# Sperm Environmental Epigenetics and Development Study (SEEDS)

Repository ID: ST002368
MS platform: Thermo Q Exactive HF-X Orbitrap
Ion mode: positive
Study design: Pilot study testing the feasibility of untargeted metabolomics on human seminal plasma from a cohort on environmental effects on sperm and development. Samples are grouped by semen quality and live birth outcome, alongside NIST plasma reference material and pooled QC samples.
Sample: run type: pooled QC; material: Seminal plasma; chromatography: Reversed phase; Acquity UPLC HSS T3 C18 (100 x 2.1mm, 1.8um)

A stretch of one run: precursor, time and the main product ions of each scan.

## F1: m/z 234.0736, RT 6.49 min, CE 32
big peaks, over 25%: 234.0744,145.0508 | mid-size peaks, 5 to 25%: 119.8987,55.9343

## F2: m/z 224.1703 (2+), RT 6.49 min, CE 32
big peaks, over 25%: 226.0435 | mid-size peaks, 5 to 25%: 228.0230,227.0415,224.1719,208.0324 | small peaks, up to 5%: 210.0139

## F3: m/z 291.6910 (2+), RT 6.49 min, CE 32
big peaks, over 25%: 481.3270,277.9220,274.0921,261.8895,220.8830,219.8696,218.8698 | mid-size peaks, 5 to 25%: 81.0743,78.1380,77.8464,65.6539,57.0847

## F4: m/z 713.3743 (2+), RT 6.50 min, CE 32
big peaks, over 25%: 838.1962,837.8604,833.9281,833.6642,833.3950,806.1598,805.8770,213.1603,185.1652,147.0770,140.0707,129.1024,110.0716,101.0712 | mid-size peaks, 5 to 25%: 834.1904,829.4307,231.0976,203.1025,195.0804,136.0755,130.0502,102.0552

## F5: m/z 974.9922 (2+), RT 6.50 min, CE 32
big peaks, over 25%: 974.9821 | mid-size peaks, 5 to 25%: 1511.6869,1510.6907,756.3622,755.8696,326.1716 | small peaks, up to 5%: 966.9636,966.4690,965.9683,812.4218,675.3741,442.1867,411.2603,393.2498,332.1968,313.1480,308.1626,295.1413,261.1560,216.0991,197.1299,187.1452

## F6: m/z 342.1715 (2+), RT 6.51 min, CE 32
big peaks, over 25%: 455.2253,201.1236,156.0771,110.0715,86.0965 | mid-size peaks, 5 to 25%: 340.1979,269.1597,229.1188,202.1265,183.1134,156.1019,141.1024,88.0397 | small peaks, up to 5%: 456.2321,437.2090,324.6549,289.6502,187.0722,184.0951,159.0759,157.0804,138.0921

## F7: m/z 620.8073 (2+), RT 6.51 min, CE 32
big peaks, over 25%: 274.0925,201.1236,186.0764,144.0657,138.0546,132.1022,129.1022,126.0551,110.0716,101.0710,86.0965 | mid-size peaks, 5 to 25%: 802.4178,802.0778,765.0732,759.3934,734.7232,343.1604,229.1176,204.0868,167.0345,129.0672,121.0286

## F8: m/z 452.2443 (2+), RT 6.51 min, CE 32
big peaks, over 25%: 452.2431,443.2395,442.2679,129.1026,110.0712,84.0810,70.0653 | mid-size peaks, 5 to 25%: 503.2435,460.2778,443.7391,434.2213,424.2589,416.2104,354.1952,315.1953,195.0870,159.0917,155.0826,134.0449,88.0398,86.0965,84.0437

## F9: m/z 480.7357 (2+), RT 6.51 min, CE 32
big peaks, over 25%: 435.2939 | mid-size peaks, 5 to 25%: 436.3003,434.2948,417.2840,351.2365,350.2271,238.1632,237.1603,223.1442,215.1025,187.1080,84.0808,72.0810 | small peaks, up to 5%: 746.3666,647.3005,532.2733,462.3047,333.2238,224.1489,193.1374,192.1390,120.0883

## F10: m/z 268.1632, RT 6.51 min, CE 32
big peaks, over 25%: 268.1663,193.1314 | mid-size peaks, 5 to 25%: 236.1388 | small peaks, up to 5%: 193.0912,148.0783,136.0622

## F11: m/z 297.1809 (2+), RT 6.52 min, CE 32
big peaks, over 25%: 299.0619 | mid-size peaks, 5 to 25%: 300.0626,283.0305,281.0509,265.0202,226.6488 | small peaks, up to 5%: 415.2946,285.0452,267.0003,258.6571,225.0439,87.0553,73.0469

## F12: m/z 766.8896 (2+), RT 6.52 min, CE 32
big peaks, over 25%: 766.8851 | mid-size peaks, 5 to 25%: 758.3754,757.8828,129.1020,120.0813,110.0716 | small peaks, up to 5%: 760.6984,760.3727,760.0388,714.3632,700.3617,641.3441,640.8365,566.2367,354.1930,256.1393,240.1381,186.0800,138.0560,136.0762,129.0680,126.0558
